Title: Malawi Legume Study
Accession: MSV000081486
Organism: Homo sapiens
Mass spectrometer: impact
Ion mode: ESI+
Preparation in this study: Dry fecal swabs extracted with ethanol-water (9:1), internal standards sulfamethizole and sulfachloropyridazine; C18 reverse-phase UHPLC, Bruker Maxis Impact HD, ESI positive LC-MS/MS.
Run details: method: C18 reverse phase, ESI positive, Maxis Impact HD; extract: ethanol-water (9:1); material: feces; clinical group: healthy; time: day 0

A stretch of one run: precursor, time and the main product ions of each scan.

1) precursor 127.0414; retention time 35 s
high [40-100%]: [84.9605 / 127.0407]
mid [10-40%]: [124.0430]
low [0-10%]: [84.0482 / 98.0612 / 101.0184 / 102.9912]

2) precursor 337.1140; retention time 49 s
high [40-100%]: [149.1353 / 256.0811 / 297.2443 / 313.2035 / 331.2099 / 335.1872]
mid [10-40%]: [93.9754 / 96.0469 / 98.9847 / 114.9155 / 189.0170 / 211.0348 / 228.0830 / 237.0308 / 250.9123 / 285.8214 / 307.1466 / 309.9026 / 312.9338 / 314.9655 / 330.9208 / 335.2311]

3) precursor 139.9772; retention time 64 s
high [40-100%]: [95.9725 / 96.0784 / 97.9700 / 115.9736 / 117.0259 / 125.8478 / 134.9791 / 138.0542]

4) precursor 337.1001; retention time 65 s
high [40-100%]: [285.9837 / 331.2195]
mid [10-40%]: [132.1053 / 169.1067 / 176.0317 / 182.0053 / 196.9770 / 217.0346 / 218.8936 / 219.0170 / 227.9270 / 243.9062 / 278.9770 / 288.9596 / 290.8826 / 299.0858 / 308.9780 / 309.9025 / 313.0090 / 314.9610 / 316.9301 / 318.9784 / 319.1846 / 323.1879 / 332.2144 / 335.3052]

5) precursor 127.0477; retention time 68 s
high [40-100%]: [84.9606]
mid [10-40%]: [102.9693 / 120.9807]
low [0-10%]: [86.9668 / 94.0132 / 97.9944 / 98.0330 / 99.0065 / 99.9500 / 109.0305 / 116.0002]

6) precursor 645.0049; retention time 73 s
high [40-100%]: [645.0080]
mid [10-40%]: [134.9254 / 220.9686 / 352.8474 / 357.8529 / 364.9884 / 374.9129 / 378.8923 / 390.9649 / 404.9246 / 408.9165 / 412.0393 / 413.6827 / 428.6651 / 442.9195 / 458.1730 / 479.0446 / 489.5655 / 492.8931 / 494.9020 / 516.4206 / 541.5880 / 547.0267 / 586.8460 / 591.3629 / 600.4893 / 622.0253 / 623.9196]

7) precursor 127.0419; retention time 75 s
high [40-100%]: [84.9597 / 127.0402]
mid [10-40%]: [102.9706]
low [0-10%]: [81.0355 / 110.9784 / 116.0477]

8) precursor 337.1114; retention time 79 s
high [40-100%]: [158.9896 / 178.1813 / 223.0174 / 281.9146 / 282.2470 / 293.9259 / 308.9297 / 311.9966 / 314.0439 / 324.4001 / 331.2198 / 335.2180]
mid [10-40%]: [227.0482 / 229.0078 / 233.9090 / 278.9440 / 280.8821]

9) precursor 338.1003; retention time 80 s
high [40-100%]: [161.9182 / 173.0973 / 185.9132 / 195.0213 / 215.0321 / 238.8857 / 242.7635 / 257.9424 / 263.9734 / 274.8914 / 291.9084 / 299.1062 / 321.2078 / 325.0775 / 325.3925 / 331.2158 / 333.0093 / 334.8456]

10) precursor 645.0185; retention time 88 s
high [40-100%]: [97.0289 / 261.8922 / 292.8375 / 366.9775 / 377.9170 / 396.9105 / 400.2179 / 401.9168 / 408.3868 / 411.1156 / 422.1018 / 433.4676 / 446.9441 / 465.4479 / 479.1903 / 556.2009 / 558.7159 / 561.1915 / 576.4850 / 578.3679 / 587.2044 / 592.7682 / 603.0134 / 608.7604 / 645.0102]
mid [10-40%]: [159.0700 / 262.8160 / 466.9246]

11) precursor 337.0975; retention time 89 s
high [40-100%]: [102.0539 / 198.9648 / 209.7832 / 251.0175 / 255.1146 / 263.9671 / 264.9211 / 286.8969 / 290.0625 / 301.0317 / 312.9524 / 313.1877 / 325.9243 / 330.3779]
mid [10-40%]: [179.0387 / 225.1863 / 272.9991 / 302.8942 / 304.9530 / 314.9222 / 335.2167]

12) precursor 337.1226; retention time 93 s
high [40-100%]: [84.9625 / 166.0136 / 167.0863 / 201.0093 / 217.9955 / 247.1306 / 258.8703 / 264.9627 / 269.8915 / 281.1427 / 292.9476 / 296.0527 / 300.1745 / 304.8782 / 309.1101 / 312.1180 / 312.9057 / 320.1646 / 322.9327]

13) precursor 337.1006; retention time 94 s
high [40-100%]: [184.0643 / 201.0087 / 214.0601 / 234.1554 / 265.9675 / 273.9467 / 282.9564 / 292.8629 / 331.2239]
mid [10-40%]: [140.0738 / 231.9324 / 275.1838 / 276.9795 / 294.0160 / 308.9459 / 309.9423 / 309.9849]

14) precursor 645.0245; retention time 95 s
high [40-100%]: [265.0598 / 329.1351 / 332.3044 / 350.9320 / 395.9542 / 396.8263 / 406.9003 / 426.0319 / 433.1896 / 445.4161 / 447.9306 / 450.0520 / 478.8903 / 481.5312 / 482.0824 / 483.2637 / 498.8319 / 505.2564 / 514.7587 / 525.3802 / 538.7506 / 550.9869 / 561.9991 / 576.2425 / 578.2066 / 593.0530 / 599.8870]

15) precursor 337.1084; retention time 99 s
high [40-100%]: [337.1056]
mid [10-40%]: [322.0861]
low [0-10%]: [158.9250 / 202.8733 / 217.0186 / 235.0661 / 263.9308 / 273.0985 / 283.9584 / 296.9959 / 302.9056 / 310.9823 / 316.9834 / 317.9041 / 326.9164 / 331.2187]

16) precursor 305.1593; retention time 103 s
high [40-100%]: [305.1550]
mid [10-40%]: [247.1246 / 275.9090]
low [0-10%]: [118.0008 / 122.1014 / 130.0872 / 155.9934 / 160.9888 / 176.9405 / 201.0454 / 214.9084 / 246.8891 / 256.2466 / 257.7097 / 257.9861 / 265.0266 / 276.8997 / 281.9495 / 282.0294 / 303.1694]

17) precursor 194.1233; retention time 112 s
high [40-100%]: [135.0431 / 170.0033]
mid [10-40%]: [87.0452 / 102.9728 / 136.0488 / 145.0334 / 152.9324 / 156.9615 / 162.8952 / 162.9996 / 169.9432 / 170.9707 / 180.9514 / 188.9705]

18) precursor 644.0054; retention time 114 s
high [40-100%]: [644.0061]
mid [10-40%]: [203.0566 / 319.1904 / 481.2634 / 550.6774 / 564.2410 / 583.8689]
low [0-10%]: [242.9456 / 312.9597 / 316.9265 / 321.9499 / 358.9025 / 393.8347 / 397.7796 / 403.8957 / 404.0412 / 421.9512 / 424.1277 / 431.8494 / 445.1852 / 482.2511 / 504.7950 / 516.6264 / 531.8060 / 540.0050 / 551.9860 / 562.0596 / 567.8133]

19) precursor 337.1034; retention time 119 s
high [40-100%]: [337.1055]
mid [10-40%]: [247.1137 / 281.9072]
low [0-10%]: [97.9904 / 170.9643 / 175.0272 / 177.0188 / 190.9347 / 218.9666 / 253.9997 / 257.9729 / 265.1847 / 281.0734 / 284.2430 / 308.8255 / 308.9649 / 316.9505 / 327.1529 / 332.0821 / 332.2315]

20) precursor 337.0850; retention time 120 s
high [40-100%]: [140.9201 / 143.0029 / 155.1171 / 173.0236 / 181.1195 / 187.0178 / 188.9545 / 193.9870 / 197.1395 / 198.9182 / 204.0431 / 219.0203 / 232.9517 / 235.0046 / 235.0813 / 239.8918 / 262.9637 / 278.0952 / 292.9624 / 297.1960 / 300.9103 / 304.0882 / 313.9259 / 326.9026 / 328.3853 / 329.3760 / 331.1755 / 334.0857]

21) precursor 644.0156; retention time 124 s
high [40-100%]: [644.0099]
mid [10-40%]: [300.1270 / 379.8702]
low [0-10%]: [136.0073 / 197.0083 / 256.9698 / 266.0246 / 326.2296 / 339.2000 / 349.7820 / 353.2499 / 354.3527 / 394.9458 / 399.1793 / 412.7161 / 429.9785 / 459.2877 / 475.7340 / 501.2697 / 504.1724 / 516.5457 / 520.8845 / 524.7156 / 542.3368 / 561.2075 / 563.0621 / 587.0863 / 632.8392]

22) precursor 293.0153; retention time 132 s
high [40-100%]: [293.0128]
low [0-10%]: [193.9111 / 201.0148 / 204.8876 / 210.9917 / 217.9664 / 239.0406 / 246.9288 / 248.9011 / 251.9325 / 253.9908 / 254.9972 / 261.0126 / 268.9038 / 271.0316 / 271.1891 / 272.9498]

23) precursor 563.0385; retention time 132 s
high [40-100%]: [293.0151]
mid [10-40%]: [271.0323 / 294.0171]
low [0-10%]: [239.0555 / 262.8867 / 273.0233 / 273.1516 / 288.1503 / 310.9448 / 324.9763 / 334.0421 / 347.0154 / 350.8813 / 351.0229 / 363.0108 / 370.9518 / 398.9817 / 409.9690 / 437.2494 / 444.0814 / 469.0577 / 469.4309 / 488.5922 / 492.1199 / 499.9441 / 501.0479 / 503.0089 / 510.0245]

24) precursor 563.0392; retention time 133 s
high [40-100%]: [293.0147]
mid [10-40%]: [271.0345 / 294.0138]
low [0-10%]: [116.0255 / 156.0145 / 195.9715 / 213.9841 / 235.1541 / 272.0394 / 275.8121 / 290.1286 / 295.0144 / 295.1266 / 311.0254 / 331.0999 / 332.2190 / 363.0113 / 420.9914 / 434.0427 / 449.0050 / 471.3252 / 485.0204 / 488.4525 / 490.5904 / 491.3994 / 504.9993 / 539.4952 / 547.9493]

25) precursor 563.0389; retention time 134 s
high [40-100%]: [293.0125]
mid [10-40%]: [271.0332 / 294.0201 / 295.0126 / 311.0263]
low [0-10%]: [156.0129 / 157.0182 / 244.9970 / 272.0067 / 292.9594 / 296.0186 / 312.0315 / 313.9407 / 326.9968 / 335.9397 / 339.9292 / 352.2991 / 360.1169 / 373.0471 / 392.9687 / 441.0243 / 472.5567 / 486.9140 / 493.0182 / 502.9846 / 509.4793 / 521.9875 / 546.3815]

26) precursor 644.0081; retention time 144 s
high [40-100%]: [644.0085]
mid [10-40%]: [331.2200]
low [0-10%]: [168.9539 / 204.0870 / 212.8856 / 221.0158 / 309.1485 / 344.8871 / 384.8038 / 411.9957 / 421.3160 / 433.3076 / 452.8529 / 456.0018 / 468.3843 / 486.0524 / 517.3921 / 518.1677 / 519.2953 / 527.8901 / 542.0274 / 549.7929 / 558.1340 / 563.8081 / 576.2363 / 585.9135 / 602.0117 / 641.0029]

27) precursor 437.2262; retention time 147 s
high [40-100%]: [129.1023 / 230.0094 / 244.1082 / 265.9704 / 270.1562 / 275.1869 / 279.9994 / 292.9361 / 295.1945 / 308.8571 / 315.6757 / 323.0110 / 346.2494 / 363.1109 / 368.9315 / 372.9570 / 377.9875 / 388.9278 / 388.9697 / 389.0425 / 393.8033 / 397.2068 / 401.2980 / 404.4417 / 405.0694 / 412.8873 / 417.8640 / 417.9815]

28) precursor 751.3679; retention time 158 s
high [40-100%]: [138.0571 / 204.0890 / 366.1359]
mid [10-40%]: [97.0293 / 144.0672 / 168.0671 / 186.0788 / 367.1503 / 545.2957 / 546.2952 / 580.3200 / 670.3380 / 670.8432]
low [0-10%]: [174.0215 / 215.1335 / 228.1325 / 271.0885 / 279.9155 / 312.1965 / 366.0634 / 368.1465 / 372.2354 / 431.4291 / 476.5051 / 589.3182 / 624.9423 / 631.4731 / 748.3749]

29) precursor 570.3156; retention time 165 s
high [40-100%]: [387.1010 / 393.3589 / 570.3162]
mid [10-40%]: [141.0710 / 186.0813 / 246.9364 / 270.1321 / 287.8168 / 337.0379 / 374.4522 / 380.0516 / 418.8435 / 422.9955 / 436.9958 / 437.8061 / 443.6780 / 448.5507 / 465.8058 / 468.8332 / 470.2485 / 485.4286 / 501.0013 / 503.4985 / 515.8513 / 519.5358 / 531.1266 / 550.4818 / 564.4582]

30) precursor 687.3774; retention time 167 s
high [40-100%]: [687.3749]
mid [10-40%]: [399.2799 / 460.0499 / 484.7799 / 563.9062 / 611.5654]
low [0-10%]: [336.4169 / 398.9022 / 420.0948 / 429.0496 / 449.0213 / 457.0072 / 477.1105 / 490.7862 / 512.5484 / 536.3518 / 539.9406 / 540.7203 / 558.9750 / 566.2365 / 567.6083 / 583.3640 / 592.4395 / 593.4626 / 604.0452 / 608.0105 / 632.8522 / 667.7520]
